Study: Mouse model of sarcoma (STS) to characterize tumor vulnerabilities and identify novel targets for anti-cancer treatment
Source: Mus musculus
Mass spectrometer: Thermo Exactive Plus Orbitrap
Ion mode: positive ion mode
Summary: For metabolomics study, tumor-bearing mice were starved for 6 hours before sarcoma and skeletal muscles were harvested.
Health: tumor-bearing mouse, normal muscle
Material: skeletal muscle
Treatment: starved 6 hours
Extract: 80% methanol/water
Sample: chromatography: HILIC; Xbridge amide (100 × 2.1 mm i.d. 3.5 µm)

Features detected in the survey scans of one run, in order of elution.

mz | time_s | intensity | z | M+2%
343.321 | 139 | 3.5e4 | - | -
317.305 | 139 | 3.5e4 | - | -
645.630 | 139 | 3.2e4 | - | -
150.027 | 139 | 3.0e4 | - | -
360.347 | 139 | 2.8e4 | - | -
178.112 | 139 | 2.6e4 | - | -
217.107 | 139 | 2.1e4 | - | -
77.576 | 139 | 2.1e4 | - | -
298.311 | 140 | 4.0e5 | 1 | -
496.379 | 140 | 2.7e5 | 1 | -
357.300 | 140 | 1.6e5 | - | -
628.195 | 140 | 1.3e5 | 1 | 35
433.379 | 140 | 1.1e5 | 1 | -
351.244 | 140 | 9.1e4 | 3 | -
369.300 | 140 | 8.9e4 | 1 | -
319.300 | 140 | 7.6e4 | - | -
399.359 | 140 | 7.3e4 | - | -
451.390 | 140 | 6.6e4 | 1 | -
381.384 | 140 | 5.9e4 | - | -
370.352 | 140 | 5.7e4 | - | -
341.305 | 140 | 5.1e4 | - | -
351.233 | 140 | 4.9e4 | - | -
475.390 | 140 | 3.2e4 | - | -
342.337 | 140 | 3.2e4 | - | -
223.064 | 140 | 2.6e4 | - | -
371.102 | 140 | 2.6e4 | - | -
544.370 | 140 | 2.4e4 | - | -
340.321 | 140 | 2.0e4 | - | -
220.025 | 140 | 1.8e4 | - | -
292.193 | 141 | 4.2e5 | 2 | -
362.306 | 141 | 3.8e5 | 1 | -
389.254 | 141 | 3.1e5 | 3 | -
292.443 | 141 | 2.8e5 | - | -
256.851 | 141 | 1.5e5 | - | -
263.685 | 141 | 1.4e5 | - | -
359.316 | 141 | 1.4e5 | - | -
263.935 | 141 | 8.2e4 | - | -
135.003 | 141 | 5.0e4 | - | -
395.363 | 141 | 4.4e4 | - | -
693.489 | 141 | 4.1e4 | 1 | -
104.992 | 141 | 4.0e4 | - | -
104.107 | 142 | 1.9e5 | - | -
249.191 | 142 | 1.2e5 | - | -
272.688 | 142 | 6.0e4 | 2 | -
376.342 | 142 | 5.8e4 | - | -
294.222 | 142 | 3.8e4 | - | -
484.379 | 142 | 3.4e4 | - | -
448.401 | 142 | 2.4e4 | - | -
250.191 | 142 | 2.1e4 | - | -
809.491 | 142 | 1.9e4 | - | -
403.342 | 144 | 4.2e5 | 1 | -
713.067 | 144 | 4.1e5 | 1 | 83
338.051 | 144 | 4.0e5 | - | -
583.378 | 144 | 3.8e5 | 2 | -
126.022 | 144 | 3.2e5 | - | -
340.048 | 144 | 3.0e5 | - | -
198.043 | 144 | 2.5e5 | - | -
336.054 | 144 | 2.2e5 | - | -
717.061 | 144 | 1.8e5 | - | -
386.342 | 144 | 1.8e5 | 1 | -
179.041 | 144 | 1.4e5 | - | -
342.044 | 144 | 1.3e5 | - | -
177.044 | 144 | 1.2e5 | - | -
500.395 | 144 | 1.2e5 | 1 | -
391.053 | 144 | 1.0e5 | - | -
285.047 | 144 | 9.3e4 | - | -
385.331 | 144 | 8.3e4 | - | -
324.326 | 144 | 7.8e4 | - | -
318.222 | 144 | 6.4e4 | - | -
395.048 | 144 | 6.1e4 | - | -
320.237 | 144 | 5.4e4 | - | -
712.069 | 144 | 5.4e4 | - | -
283.050 | 144 | 5.0e4 | - | -
753.428 | 144 | 4.9e4 | - | -
181.038 | 144 | 4.7e4 | - | -
148.043 | 144 | 4.6e4 | - | -
168.033 | 144 | 4.2e4 | - | -
552.061 | 144 | 4.0e4 | - | -
874.786 | 144 | 3.6e4 | - | -
112.076 | 144 | 3.6e4 | - | -
391.780 | 144 | 3.5e4 | - | -
551.063 | 144 | 3.0e4 | - | -
344.042 | 144 | 3.0e4 | - | -
553.060 | 144 | 3.0e4 | - | -
781.459 | 144 | 2.7e4 | - | -
647.645 | 144 | 2.7e4 | - | -
138.091 | 144 | 2.1e4 | - | -
698.369 | 144 | 2.0e4 | - | -
170.072 | 145 | 1.3e5 | - | -
71.084 | 145 | 1.2e5 | - | -
287.044 | 145 | 5.0e4 | - | -
533.351 | 145 | 4.5e4 | - | -
389.057 | 145 | 4.5e4 | - | -
273.168 | 145 | 4.3e4 | - | -
182.048 | 145 | 3.7e4 | - | -
146.081 | 145 | 3.2e4 | - | -
474.380 | 145 | 2.7e4 | - | -
165.091 | 145 | 2.3e4 | - | -
315.178 | 145 | 2.2e4 | - | -
144.982 | 146 | 4.5e5 | - | -
